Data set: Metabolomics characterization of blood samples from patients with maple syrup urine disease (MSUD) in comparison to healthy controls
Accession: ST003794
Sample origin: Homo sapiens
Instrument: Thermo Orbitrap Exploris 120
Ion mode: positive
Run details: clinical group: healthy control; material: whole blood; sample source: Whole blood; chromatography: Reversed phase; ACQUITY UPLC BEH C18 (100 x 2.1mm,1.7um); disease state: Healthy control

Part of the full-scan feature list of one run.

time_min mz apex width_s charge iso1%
0.78 101.0600 3.4e5 2 - -
0.78 474.1039 2.7e5 2 - -
0.78 224.0680 1.8e5 3 - -
0.78 130.9653 1.3e5 5 - -
0.78 174.0760 1.3e5 4 - -
0.78 119.0857 5.3e5 33 - -
0.78 444.0315 2.6e5 11 - -
0.78 288.9490 2.1e5 6 - -
0.78 293.1331 1.4e5 6 - -
0.79 318.1295 7.4e5 2 1 13
0.79 200.9723 4.5e5 9 - -
0.79 365.8835 2.1e5 5 - -
0.79 180.0325 1.5e5 2 - -
0.79 231.1704 1.5e5 1 - -
0.79 167.0927 1.4e5 2 - -
0.79 611.9690 1.3e5 9 - -
0.79 394.0914 1.3e5 2 - -
0.80 291.0973 1.2e6 2 2 25
0.80 463.0885 9.4e5 2 - -
0.80 146.1176 7.8e5 2 1 9
0.80 384.0455 5.7e5 2 - -
0.80 119.0835 3.9e5 3 - -
0.80 173.0669 3.2e5 2 - -
0.80 273.6534 3.1e5 2 2 27
0.80 276.1189 2.6e5 3 - -
0.80 140.0683 2.2e5 2 - -
0.80 293.0774 1.9e5 2 - -
0.80 409.1818 1.3e5 2 - -
0.80 191.0485 1.3e6 2 - -
0.80 181.0529 1.0e6 1 - -
0.80 298.1317 8.1e5 1 - -
0.80 200.1281 6.5e5 2 - -
0.80 216.1231 5.9e5 2 - -
0.80 458.0825 5.8e5 2 - -
0.80 520.3118 5.6e5 2 1 27
0.80 290.1349 5.3e5 1 - -
0.80 148.9758 2.9e5 8 - -
0.80 260.1493 2.8e5 2 - -
0.80 606.9201 2.2e5 3 - -
0.80 207.0434 2.0e5 1 - -
0.80 282.6297 1.9e5 1 - -
0.80 288.1081 1.5e5 2 - -
0.80 145.0608 1.5e5 1 - -
0.80 460.2905 1.3e5 2 - -
0.80 190.1073 4.3e5 2 - -
0.80 640.1618 2.8e5 1 - -
0.80 320.1450 2.3e5 2 - -
0.80 581.1873 2.1e5 2 - -
0.80 542.0688 2.0e5 2 - -
0.81 641.1453 1.4e6 5 - -
0.81 162.0761 8.2e5 2 - -
0.81 189.0870 6.2e5 2 - -
0.81 231.0975 4.6e5 2 - -
0.81 256.0945 3.9e5 2 - -
0.81 236.1680 3.8e5 2 - -
0.81 622.1504 2.1e5 1 - -
0.81 209.0556 1.8e5 2 - -
0.81 77.4562 1.4e6 1 - -
0.81 484.1167 1.3e6 2 1 17
0.81 267.0777 9.3e5 2 - -
0.81 245.0768 9.2e5 2 1 13
0.81 260.1241 7.1e5 2 1 17
0.81 288.1555 5.6e5 2 - -
0.81 178.0862 4.9e5 2 - -
0.81 269.1609 2.5e5 1 - -
0.81 136.0623 2.1e5 2 - -
0.81 260.1065 2.0e5 2 - -
0.81 269.1245 2.0e5 1 - -
0.81 137.0428 1.9e5 2 - -
0.81 751.0215 1.8e5 5 - -
0.81 173.0420 1.5e5 2 - -
0.81 478.1338 1.5e5 2 - -
0.81 233.6422 1.5e5 2 - -
0.81 113.0348 1.3e5 4 - -
0.82 158.1176 1.4e6 2 1 10
0.82 233.1132 1.4e6 2 1 12
0.82 144.1019 1.2e6 2 - -
0.82 355.1134 9.8e5 2 1 15
0.82 174.9913 6.6e5 4 - -
0.82 268.0856 5.0e5 2 - -
0.82 260.0970 4.5e5 1 - -
0.82 452.1335 3.7e5 2 - -
0.82 100.0759 3.1e5 32 - -
0.82 293.0807 2.8e5 2 - -
0.82 337.0637 2.7e5 2 - -
0.82 139.0502 2.5e5 1 - -
0.82 160.0426 2.4e5 1 - -
0.82 243.5599 2.3e5 2 - -
0.82 133.0496 2.3e5 2 - -
0.82 308.0527 2.2e5 2 - -
0.82 246.1449 2.2e5 1 - -
0.82 115.0504 2.0e5 2 - -
0.82 104.0708 1.9e5 2 - -
0.82 77.3468 1.8e5 2 - -
0.82 87.0180 1.8e5 2 - -
0.82 156.0768 1.7e5 1 - -
0.82 377.0142 1.7e5 4 - -
0.82 487.1496 1.7e5 1 - -
0.82 135.0841 1.7e5 1 - -
0.82 829.2828 1.7e5 2 - -
0.82 188.1029 1.6e5 1 - -
0.82 136.0604 1.6e5 2 - -
0.82 151.0601 1.6e5 2 - -
0.82 409.1541 1.6e5 1 - -
0.82 252.0994 1.5e5 1 - -
0.82 363.5394 1.4e5 2 - -
0.82 259.1345 1.4e5 1 - -
0.82 233.0669 1.6e6 3 1 10
0.82 202.1438 1.2e6 2 1 15
0.82 185.0305 1.1e6 3 - -
0.82 223.6341 1.0e6 2 2 20
0.82 276.0830 9.0e5 2 - -
0.82 138.0491 8.6e5 3 - -
0.82 364.0654 8.5e5 2 1 9
0.82 484.2766 6.8e5 2 1 24
0.82 239.0201 6.6e5 3 - -
0.82 97.0277 5.3e5 2 - -
0.82 87.2640 5.0e5 2 - -
0.82 217.1547 4.6e5 2 - -
0.82 248.0064 4.1e5 4 - -
0.82 776.0837 4.0e5 3 1 42
0.82 719.0846 3.6e5 4 1 28
0.82 229.6340 3.5e5 1 - -
0.82 77.5677 3.3e5 2 - -
0.82 324.0588 3.3e5 2 - -
0.82 219.1339 3.3e5 2 - -
0.82 735.0478 3.1e5 4 - -
0.82 555.0296 2.8e5 3 - -
0.82 173.0921 2.4e5 2 - -
0.82 248.0254 2.2e5 3 - -
0.82 446.1092 2.2e5 2 - -
0.82 189.7956 2.0e5 4 - -
0.82 698.1229 2.0e5 1 - -
0.82 187.9851 1.9e5 3 - -
0.82 712.1127 1.9e5 1 - -
0.82 394.1124 1.8e5 1 - -
0.82 230.1387 1.8e5 2 - -
0.82 142.0248 1.7e5 3 - -
0.82 551.1595 1.7e5 2 - -
0.82 672.1072 1.7e5 2 - -
0.82 448.9793 1.7e5 4 - -
0.82 97.0290 1.6e5 4 - -
0.82 205.5823 1.4e5 1 - -
0.82 622.0350 1.3e5 2 - -
0.82 703.0587 1.3e5 4 - -
0.83 293.0887 1.0e6 4 - -
0.83 119.0178 6.3e5 2 - -
0.83 350.1015 6.2e5 5 1 20
0.83 193.0019 5.7e5 4 - -
0.83 368.0274 5.6e5 4 - -
0.83 689.0507 4.6e5 4 1 20
0.83 170.0327 3.9e5 3 - -
0.83 86.0965 3.5e5 2 - -
0.83 405.0117 2.8e5 5 - -
0.83 376.0136 2.0e5 3 - -
0.83 629.0084 1.8e5 1 - -
0.83 230.1136 1.7e5 2 - -
0.83 716.0750 1.6e5 2 - -
0.83 282.0919 1.6e5 2 - -
0.83 219.0175 1.5e5 3 - -
0.83 272.9696 1.5e5 5 - -
0.83 753.0214 1.4e5 4 - -
0.83 539.0524 1.4e5 3 - -
0.83 199.0825 1.4e5 5 - -
0.83 294.1124 1.3e5 4 - -
0.83 290.9801 1.3e5 4 - -
0.83 128.0231 4.8e5 2 - -
0.83 177.0243 3.8e5 4 - -
0.83 159.0138 2.6e5 4 - -
0.83 461.9878 2.2e5 2 - -
0.83 237.0282 1.9e5 2 - -
0.83 495.0059 1.7e5 4 - -
0.83 573.0028 1.7e5 1 - -
0.84 694.0566 1.0e6 4 1 23
0.84 615.0137 8.1e5 4 1 20
0.84 98.9844 4.7e5 3 - -
0.84 686.1492 3.2e5 3 - -
0.84 205.0287 2.7e5 3 - -
0.84 519.0525 2.1e5 4 - -
0.84 368.1119 1.7e5 6 - -
0.84 166.0863 1.5e5 5 - -
0.84 514.0378 1.5e5 3 - -
0.84 434.9949 1.4e5 4 - -
0.84 387.0102 6.0e5 4 - -
0.84 650.9465 2.7e5 7 - -
0.84 251.9927 1.5e5 3 - -
0.84 433.0069 1.7e5 6 - -
0.85 441.1107 4.2e5 4 1 18
0.85 205.1202 3.1e5 2 - -
0.85 642.1491 2.9e5 5 - -
0.85 169.0401 1.6e5 2 - -
0.85 170.0127 1.3e5 4 - -
0.85 103.5206 4.6e5 4 - -
0.85 409.9097 3.1e5 3 - -
0.85 115.0286 3.0e5 4 - -
0.85 454.9843 2.0e5 5 - -
0.85 231.0312 1.6e5 5 - -
0.85 94.5152 1.3e5 4 - -
0.86 221.0589 8.6e5 4 2 24
0.86 349.0653 5.5e5 2 - -
0.86 293.0883 5.2e5 8 - -
0.86 233.9821 5.1e5 3 - -
0.86 214.5175 2.6e5 5 - -
0.86 491.9975 2.4e5 4 - -
0.86 87.2640 2.3e5 2 - -
0.86 375.5099 2.2e5 4 - -
0.86 169.0607 1.8e5 3 - -
0.86 425.2146 1.7e5 6 - -
0.86 188.0230 1.7e5 4 - -
0.86 181.0719 1.5e5 5 - -
0.86 249.0041 1.3e5 4 - -
0.86 223.5228 9.0e5 4 2 14
0.86 590.0897 1.8e5 4 - -
0.87 277.1581 3.4e5 2 - -
0.87 332.5620 2.1e5 1 - -
0.87 498.1054 8.2e5 2 1 20
0.87 271.6866 4.6e5 1 - -
0.87 142.0862 2.6e5 5 - -
0.87 236.1681 1.4e5 3 - -
0.87 185.1079 1.3e5 2 - -
0.87 654.1410 1.3e5 2 - -
0.88 485.0929 1.4e6 1 1 16
0.88 138.0429 1.2e6 2 - -
0.88 166.0532 7.2e5 5 - -
0.88 306.0932 6.6e5 2 1 13
0.88 124.0525 5.6e5 3 - -
0.88 278.0805 5.2e5 2 - -
0.88 218.7904 3.6e5 2 - -
0.88 360.2242 3.5e5 2 - -
0.88 72.9047 3.0e5 1 - -
0.88 146.0270 2.6e5 4 - -
0.88 327.6819 2.5e5 2 - -
0.88 290.0804 2.0e5 3 - -
0.88 303.2029 1.7e5 1 - -
0.88 151.0554 1.5e5 2 - -
0.88 85.0286 1.5e5 2 - -
0.88 406.1456 1.3e5 2 - -
0.88 309.0891 1.4e6 2 - -
0.88 179.0485 1.2e6 2 - -
0.88 259.0938 1.1e6 2 - -
0.88 282.1196 1.1e6 2 1 16
0.88 180.6156 9.0e5 2 2 23
0.88 201.0869 8.9e5 2 - -
0.88 159.0277 6.4e5 2 - -
0.88 181.4601 5.5e5 2 3 24
0.88 199.1132 5.3e5 1 2 21
0.88 77.0231 5.3e5 2 - -
0.88 131.0340 4.4e5 2 - -
0.88 461.2721 3.7e5 2 1 28
0.88 182.1036 3.6e5 4 - -
0.88 84.0438 3.0e5 2 - -
0.88 175.0017 3.0e5 2 - -
0.88 209.6366 2.3e5 2 - -
0.88 444.1296 2.2e5 2 - -
0.88 291.0643 2.0e5 2 - -
0.88 963.2223 1.8e5 1 - -
0.88 210.4708 1.8e5 2 - -
0.88 613.1774 1.7e5 2 - -
0.88 237.0857 1.6e5 2 - -
0.88 295.0659 1.5e5 1 - -
0.88 223.1420 1.5e5 2 - -
0.88 227.1138 1.5e5 2 - -
0.88 230.1387 1.4e5 2 - -
0.88 397.2192 1.4e5 1 - -
0.88 482.1075 1.3e5 3 - -
0.89 194.0778 1.5e6 2 - -
0.89 84.0809 1.1e6 8 1 9
0.89 102.1280 1.0e6 2 - -
0.89 234.0972 8.0e5 2 1 10
0.89 166.0723 7.9e5 2 - -
0.89 233.0590 5.2e5 2 - -
0.89 231.0975 4.3e5 2 - -
0.89 307.0835 2.6e5 2 - -
0.89 76.0211 2.4e5 2 - -
0.89 151.0577 2.3e5 2 - -
0.89 162.0220 2.2e5 2 - -
0.89 482.0481 1.9e5 3 1 41
0.89 276.1189 1.9e5 2 - -
0.89 180.0999 1.8e5 1 - -
0.89 201.1233 1.6e5 2 - -
0.89 355.1252 1.6e5 1 - -
0.89 300.2030 1.5e5 2 - -
0.89 364.1173 1.5e5 2 - -
0.89 265.0852 1.4e5 1 - -
0.89 182.5278 1.4e5 1 - -
0.89 351.1584 1.3e5 1 - -
0.89 202.5911 1.3e6 2 2 15
0.89 404.1750 9.7e5 2 1 19
0.89 330.0729 9.4e5 3 1 17
0.89 600.1819 8.2e5 2 1 33
0.89 214.6469 4.9e5 2 2 32
0.89 653.0935 4.0e5 2 1 23
0.89 147.0288 3.8e5 2 - -
0.89 352.1171 3.3e5 2 - -
0.89 346.0470 3.1e5 3 - -
0.89 251.0696 1.8e5 2 - -
0.89 219.0976 1.8e5 2 - -
0.89 230.0958 1.8e5 2 - -
0.89 170.1175 1.7e5 2 - -
0.89 405.2091 1.6e5 1 - -
0.89 140.9872 1.4e5 5 - -
0.89 346.1247 1.4e5 2 - -
0.89 292.1328 1.4e5 2 - -
0.89 216.6262 1.3e5 2 - -
0.89 129.0183 1.0e6 1 - -
0.89 140.0343 8.2e5 2 - -
0.89 175.0237 3.8e5 2 - -
0.89 230.1518 2.1e5 2 - -
0.89 412.1383 1.6e5 2 - -
0.89 154.5181 1.5e5 2 - -
0.89 139.0026 1.5e5 2 - -
0.89 293.1890 1.4e5 2 - -
0.90 215.0162 1.2e6 2 - -
0.90 210.0608 1.1e6 2 - -
0.90 189.1233 6.1e5 2 - -
0.90 193.0342 2.8e5 2 - -
0.90 263.1602 2.0e5 3 - -
0.90 183.0675 1.5e5 4 - -
0.90 242.9824 1.3e5 2 - -
0.90 175.1077 9.3e5 2 1 7
0.90 215.1390 4.3e5 4 - -
0.90 157.0131 2.8e5 2 - -
0.90 208.0638 1.5e5 2 - -
0.90 145.5128 1.4e5 2 - -
0.91 366.0965 8.1e5 2 1 13
0.91 383.1384 7.5e5 2 1 19
0.91 153.0407 4.9e5 2 - -
0.91 187.1077 2.6e5 4 - -
0.91 172.1332 2.3e5 2 - -
0.91 220.1193 1.9e5 2 - -
0.91 194.6313 5.3e5 3 2 22
0.91 246.1448 3.5e5 3 - -
0.91 218.1135 3.1e5 3 - -
0.91 214.1438 1.5e5 3 - -
0.92 291.0822 2.4e5 2 - -
0.92 74.0600 1.8e5 20 - -
0.92 208.6106 7.5e5 4 2 23
0.92 256.0816 5.3e5 3 - -
0.92 202.1438 5.2e5 2 1 12
0.92 129.0525 2.4e5 2 - -
0.92 226.0710 1.7e5 3 - -
0.92 278.5723 1.3e5 3 - -
0.92 293.1149 1.3e5 2 - -
0.93 160.1332 2.1e5 3 - -
0.93 470.1440 4.2e5 3 1 19
0.93 259.0925 1.1e6 2 1 12
0.93 314.0846 7.0e5 3 - -
0.93 158.9613 5.6e5 2 - -
0.93 238.0710 4.0e5 3 1 16
0.93 330.0585 2.3e5 3 - -
0.93 217.1183 2.1e5 5 - -
0.93 232.0128 1.6e5 4 - -
0.93 227.1027 1.4e5 3 - -
0.93 231.9751 1.4e5 3 - -
0.94 84.0445 5.8e5 3 - -
0.94 475.0521 4.1e5 3 1 18
0.94 152.0318 2.7e5 3 - -
0.94 143.5392 1.9e5 2 - -
0.94 312.1163 1.5e5 3 - -
0.94 246.9773 1.3e5 2 - -
0.94 194.1176 1.3e5 10 - -
0.94 99.5124 1.5e6 5 - -
0.94 396.0090 1.5e5 3 - -
0.95 248.1493 1.1e6 3 1 14
0.95 162.0583 4.1e5 3 - -
0.95 134.5340 3.1e5 3 - -
0.95 379.1282 2.4e5 3 - -
0.95 114.0551 1.6e5 6 - -
0.95 148.0969 1.4e5 3 - -
0.96 351.0588 4.1e5 3 1 13
0.96 410.1228 3.1e5 3 - -
0.96 162.0761 3.0e5 3 - -
0.96 73.0284 2.8e5 2 - -
0.96 190.1437 1.3e5 2 - -
0.96 74.0964 1.0e6 9 - -
0.96 381.9860 2.1e5 8 - -
0.96 132.0656 1.4e5 4 - -
0.97 158.9613 7.2e5 2 - -
0.97 341.0034 4.2e5 8 - -
0.97 408.1072 1.4e5 6 - -
0.97 297.1081 1.8e5 2 - -
0.97 367.9914 1.6e5 8 - -
0.97 233.1132 1.4e5 3 - -
0.98 170.0653 3.4e5 3 - -
0.98 385.1288 3.1e5 3 1 19
0.98 508.0032 1.8e5 13 - -
0.98 193.0680 8.7e5 2 2 16
0.98 294.0957 4.0e5 2 - -
0.98 424.1021 1.4e6 6 1 17
0.98 331.0451 2.0e5 6 - -
0.98 90.5071 1.5e5 8 - -
0.99 99.5313 7.8e5 28 - -
0.99 294.0957 4.0e5 4 - -
0.99 219.1339 3.7e5 3 1 12
0.99 362.9854 1.3e5 8 - -
0.99 638.1002 1.3e5 6 1 29
1.00 293.0891 3.3e5 5 1 10
1.00 245.0768 1.7e5 3 - -
1.00 166.0723 1.5e5 4 - -
1.00 70.0125 5.1e5 9 - -
